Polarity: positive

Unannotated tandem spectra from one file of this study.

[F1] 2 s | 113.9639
ions = [(113.9639, 999), (97.9689, 137), (111.9685, 65)]

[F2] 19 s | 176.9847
ions = [(148.9901, 999), (176.9836, 871)]

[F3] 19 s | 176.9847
ions = [(148.9899, 999), (176.9840, 946)]

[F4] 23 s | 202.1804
ions = [(202.1803, 999), (102.0914, 308)]

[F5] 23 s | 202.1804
ions = [(202.1804, 999), (102.0914, 363)]

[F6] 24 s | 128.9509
ions = [(128.9509, 999), (55.9347, 881)]

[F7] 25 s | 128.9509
ions = [(84.9598, 999), (128.9509, 438)]

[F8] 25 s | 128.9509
ions = [(128.9510, 999), (55.9347, 950)]

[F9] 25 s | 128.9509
ions = [(128.9509, 999), (55.9347, 915)]

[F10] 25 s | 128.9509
ions = [(128.9509, 999), (55.9347, 969)]

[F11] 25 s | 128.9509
ions = [(128.9509, 999), (55.9347, 868)]

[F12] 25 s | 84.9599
ions = [(84.9598, 999), (71.9520, 722), (56.9651, 411)]

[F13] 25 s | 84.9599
ions = [(84.9598, 999), (71.9520, 720), (56.9650, 414)]

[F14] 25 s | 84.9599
ions = [(84.9598, 999), (71.9520, 713), (56.9651, 396)]

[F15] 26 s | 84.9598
ions = [(84.9597, 999), (71.9519, 696), (56.9650, 416)]

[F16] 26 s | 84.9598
ions = [(84.9597, 999), (71.9519, 708), (56.9650, 454), (67.0543, 38)]

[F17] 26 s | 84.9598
ions = [(84.9597, 999), (71.9519, 690), (56.9650, 434), (67.0543, 38)]

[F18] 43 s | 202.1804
ions = [(202.1804, 999), (102.0915, 287)]

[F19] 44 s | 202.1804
ions = [(202.1804, 999), (102.0915, 309)]

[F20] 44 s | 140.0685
ions = [(140.0683, 999), (70.9419, 955), (111.9684, 780)]

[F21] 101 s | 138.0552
ions = [(138.0551, 999)]

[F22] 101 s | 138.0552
ions = [(138.0552, 999), (94.0653, 357)]

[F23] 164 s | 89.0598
ions = [(89.0598, 999)]

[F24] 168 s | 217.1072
ions = [(217.1072, 999)]

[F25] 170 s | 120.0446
ions = [(92.0497, 999), (120.0446, 925)]

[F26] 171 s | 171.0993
ions = [(171.0994, 999), (89.0710, 248), (72.0445, 170)]

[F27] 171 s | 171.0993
ions = [(171.0994, 999), (89.0710, 384), (72.0445, 242)]

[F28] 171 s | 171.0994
ions = [(171.0995, 999), (89.0711, 288), (72.0445, 232), (88.9527, 148)]

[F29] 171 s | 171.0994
ions = [(171.0995, 999), (89.0711, 259), (72.0445, 178)]

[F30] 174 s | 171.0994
ions = [(171.0996, 999), (89.0711, 256), (72.0446, 181)]

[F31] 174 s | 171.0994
ions = [(171.0996, 999), (89.0711, 430)]

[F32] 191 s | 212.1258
ions = [(194.1153, 999), (212.1258, 827)]

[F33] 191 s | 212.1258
ions = [(194.1153, 999), (212.1259, 775)]

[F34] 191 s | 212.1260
ions = [(194.1155, 999), (212.1262, 703)]

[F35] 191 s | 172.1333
ions = [(172.1333, 999)]

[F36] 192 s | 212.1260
ions = [(194.1155, 999), (212.1262, 745)]

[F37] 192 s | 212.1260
ions = [(194.1155, 999), (212.1262, 805)]

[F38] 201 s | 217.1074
ions = [(217.1074, 999)]

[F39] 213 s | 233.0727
ions = [(233.0727, 999), (185.0516, 161), (125.0151, 84)]

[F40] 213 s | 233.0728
ions = [(233.0731, 999), (185.0517, 178), (125.0154, 87)]

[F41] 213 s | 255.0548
ions = [(225.0443, 999), (255.0551, 656)]

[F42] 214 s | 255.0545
ions = [(255.0545, 999), (233.0727, 725)]

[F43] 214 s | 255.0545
ions = [(225.0442, 999), (255.0549, 582)]

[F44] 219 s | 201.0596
ions = [(163.0279, 999), (101.0598, 962), (111.0442, 860)]

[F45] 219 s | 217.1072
ions = [(217.1072, 999)]

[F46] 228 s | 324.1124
ions = [(324.1124, 999), (302.1305, 335), (303.1339, 63)]

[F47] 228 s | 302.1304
ions = [(257.0728, 999), (302.1305, 289), (193.1014, 123), (133.0649, 54), (115.0543, 43)]

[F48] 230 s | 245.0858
ions = [(181.0622, 999), (159.0673, 67), (163.0278, 57), (245.0856, 48)]

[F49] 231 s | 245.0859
ions = [(181.0623, 999), (159.0674, 64), (245.0858, 55), (163.0280, 53)]

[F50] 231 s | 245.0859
ions = [(181.0623, 999), (159.0674, 62), (163.0280, 50), (245.0859, 46)]

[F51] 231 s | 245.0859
ions = [(181.0623, 999), (159.0674, 68), (163.0280, 55), (245.0860, 46)]

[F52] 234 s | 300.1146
ions = [(300.1147, 999)]

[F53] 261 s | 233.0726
ions = [(233.0726, 999)]

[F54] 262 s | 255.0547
ions = [(255.0548, 999), (233.0728, 642), (234.0762, 99)]

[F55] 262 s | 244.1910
ions = [(226.1804, 999), (244.1910, 567)]

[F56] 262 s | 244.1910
ions = [(226.1805, 999)]

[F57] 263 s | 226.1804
ions = [(226.1805, 999), (180.1750, 465)]

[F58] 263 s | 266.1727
ions = [(226.1803, 999), (266.1727, 832), (244.1908, 519)]

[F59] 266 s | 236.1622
ions = [(236.1623, 999), (230.9570, 251)]

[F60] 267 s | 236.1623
ions = [(102.0340, 999), (167.0130, 286), (110.0202, 240), (125.9864, 195), (111.0392, 130), (154.9904, 115), (145.0354, 84), (97.9915, 79), (184.0032, 72), (147.0311, 69), (139.0181, 67), (113.9638, 64), (111.0204, 60), (182.9854, 44), (94.0452, 41)]

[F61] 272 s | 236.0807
ions = [(236.0808, 999), (155.0705, 298), (214.0862, 238), (163.0280, 120), (181.0626, 49), (172.0571, 42), (229.0749, 34), (145.0174, 26), (159.0676, 25), (181.0388, 24), (192.0911, 23)]

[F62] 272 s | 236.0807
ions = [(236.0808, 999), (155.0705, 289), (214.0861, 239), (230.9571, 118)]

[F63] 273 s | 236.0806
ions = [(236.0806, 999), (155.0704, 311), (214.0860, 223), (163.0279, 128), (181.0621, 51), (172.0569, 46), (229.0749, 32), (159.0671, 31), (145.0173, 27), (56.9650, 25)]
